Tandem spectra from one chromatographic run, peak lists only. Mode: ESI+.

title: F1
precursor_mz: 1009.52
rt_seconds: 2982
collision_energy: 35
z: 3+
mz: [933.7220, 942.5240, 976.0988, 988.8157, 1024.3367, 1033.0901, 1068.7837, 1086.4172, 1098.3086, 1920.2340, 1924.7753, 1938.9916, 1942.1185, 1945.7555, 1953.9501, 1958.8429, 1960.5253, 1972.6288, 1973.3099, 1989.3634, 1993.0302, 1998.8107]
intensity: [26, 36, 12, 12, 19, 22, 13, 16, 22, 35, 45, 39, 59, 11, 100, 77, 11, 19, 17, 13, 24, 11]

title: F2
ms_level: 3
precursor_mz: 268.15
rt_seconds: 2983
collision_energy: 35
mz: [184.1575, 212.0494, 252.1753]
intensity: [1, 100, 6]

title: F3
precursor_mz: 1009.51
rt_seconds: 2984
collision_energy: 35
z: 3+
mz: [942.5564, 1015.1963, 1051.8987, 1069.0908, 1085.3885, 1144.1678, 1184.0217, 1235.6504, 1817.7146, 1839.9589, 1880.5045, 1922.7655, 1934.2625, 1971.2384, 1976.8641, 1979.9476, 1981.8962, 1985.6117, 1987.1115, 1991.1344, 1993.4635, 1997.4149]
intensity: [5, 5, 3, 3, 2, 3, 2, 2, 2, 6, 3, 5, 11, 2, 3, 100, 2, 5, 19, 24, 3, 59]

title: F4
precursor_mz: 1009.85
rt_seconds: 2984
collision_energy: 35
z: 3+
mz: [933.6064, 942.5157, 1031.3792, 1084.5928, 1105.2240, 1124.3789, 1134.2111, 1810.1835, 1825.5759, 1906.8123, 1942.4161, 1952.7943, 1960.1018, 1961.4427, 1973.3175, 1976.6653, 1984.2990, 1985.9436, 1989.9695, 1990.9230, 1998.7952, 1999.6477]
intensity: [26, 93, 45, 23, 34, 26, 20, 46, 15, 27, 17, 16, 100, 26, 70, 93, 48, 15, 79, 20, 54, 40]

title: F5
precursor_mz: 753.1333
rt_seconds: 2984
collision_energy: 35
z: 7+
mz: [699.0292, 717.7385, 767.2540, 768.1221, 800.1797, 818.1129, 821.4733, 844.3127, 846.3456, 864.0269, 887.2319, 901.5881, 920.0237, 934.1013, 959.1367, 1875.7102, 1946.4205, 1948.3260, 1949.0696, 1950.1926, 1962.5433, 1965.8390]
intensity: [30, 31, 55, 56, 45, 63, 100, 41, 34, 48, 63, 25, 26, 71, 39, 20, 51, 34, 24, 20, 25, 36]

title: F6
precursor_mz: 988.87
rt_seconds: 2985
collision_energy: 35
mz: [341.1469, 429.3041, 540.3129, 620.1639, 636.1094, 760.8203, 777.7791, 782.1210, 809.9310, 824.6865, 852.5917, 887.2158, 889.9531, 925.1282, 928.7480, 929.5381, 935.2549, 936.7178, 945.5641, 946.1935, 952.4615, 971.3335]
intensity: [3, 2, 2, 2, 3, 3, 2, 5, 3, 5, 3, 4, 9, 3, 3, 7, 3, 3, 100, 26, 7, 3]

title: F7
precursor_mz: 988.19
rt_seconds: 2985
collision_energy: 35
mz: [402.6569, 517.9719, 628.7228, 687.3432, 701.4903, 706.7133, 722.4238, 789.7192, 819.2701, 828.6202, 849.8480, 860.8130, 890.3381, 895.6501, 901.0305, 903.3671, 905.4342, 912.7224, 945.3411, 959.6615, 960.5310, 969.1804]
intensity: [22, 31, 55, 35, 36, 43, 44, 43, 39, 37, 30, 50, 50, 84, 29, 49, 41, 56, 100, 53, 24, 39]

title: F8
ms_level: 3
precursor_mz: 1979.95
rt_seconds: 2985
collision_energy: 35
mz: [1815.5623, 1831.6562, 1849.2805, 1883.3752, 1889.2725, 1890.3806, 1892.0750, 1895.4929, 1898.8884, 1901.7246, 1910.6179, 1920.7043, 1927.7231, 1929.8977, 1932.4255, 1934.0635, 1942.6680, 1949.5676, 1954.7146, 1972.8884, 1976.1438, 1977.6184]
intensity: [2, 12, 3, 7, 9, 3, 2, 2, 2, 3, 95, 47, 23, 6, 3, 4, 32, 3, 5, 2, 100, 82]

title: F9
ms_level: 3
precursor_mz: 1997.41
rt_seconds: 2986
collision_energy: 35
mz: [1651.5984, 1765.2747, 1805.8030, 1809.6240, 1916.5464, 1917.1479, 1932.6519, 1933.6477, 1935.8130, 1936.5991, 1940.9099, 1947.9185, 1954.0696, 1956.1902, 1964.6885, 1977.9199, 1979.7261, 1989.7407, 1991.5750, 1992.6829, 1993.5044, 1994.9778]
intensity: [7, 31, 15, 6, 8, 5, 11, 7, 13, 8, 31, 5, 100, 25, 7, 79, 7, 9, 5, 18, 5, 30]

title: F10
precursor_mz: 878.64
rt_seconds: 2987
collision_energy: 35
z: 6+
mz: [642.4450, 718.1486, 768.0168, 920.1274, 927.6624, 934.1893, 958.9016, 1012.3001, 1026.1292, 1759.6287, 1814.6936, 1829.3840, 1881.1276, 1908.2098, 1921.9193, 1940.2141, 1943.5739, 1950.3132, 1961.2767, 1984.7635, 1988.6068, 1997.1018]
intensity: [11, 10, 10, 17, 14, 73, 100, 13, 34, 15, 11, 16, 17, 12, 34, 14, 40, 24, 31, 15, 22, 91]

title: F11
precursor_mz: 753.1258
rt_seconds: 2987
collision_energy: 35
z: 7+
mz: [698.8174, 709.9686, 718.2405, 736.1135, 767.3170, 795.9107, 800.1370, 809.8546, 818.1357, 821.3098, 846.1707, 864.2789, 887.1061, 893.5993, 905.1425, 934.0594, 958.7646, 1897.8151, 1936.6732, 1938.5486, 1964.8895, 1990.1781]
intensity: [30, 18, 21, 20, 74, 19, 40, 48, 37, 100, 37, 25, 37, 17, 20, 56, 37, 29, 17, 81, 44, 33]

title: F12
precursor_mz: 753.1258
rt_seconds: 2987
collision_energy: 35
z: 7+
mz: [633.4595, 670.2457, 698.9014, 709.9255, 718.0759, 767.5584, 799.9810, 800.6409, 818.2359, 821.4684, 822.3700, 840.5473, 887.0790, 934.1863, 959.2333, 1873.4030, 1950.6736, 1958.2433, 1978.7332, 1989.0675, 1991.3494, 1997.0579]
intensity: [20, 11, 19, 28, 19, 84, 16, 27, 42, 100, 26, 17, 32, 93, 14, 16, 58, 61, 15, 20, 52, 76]

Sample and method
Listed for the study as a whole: food metagenome, blank sample
Acquired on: LTQ-FT (Thermo Fisher Scientific)
Run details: organism: food metagenome; food: Pork sausage Vienna
Title: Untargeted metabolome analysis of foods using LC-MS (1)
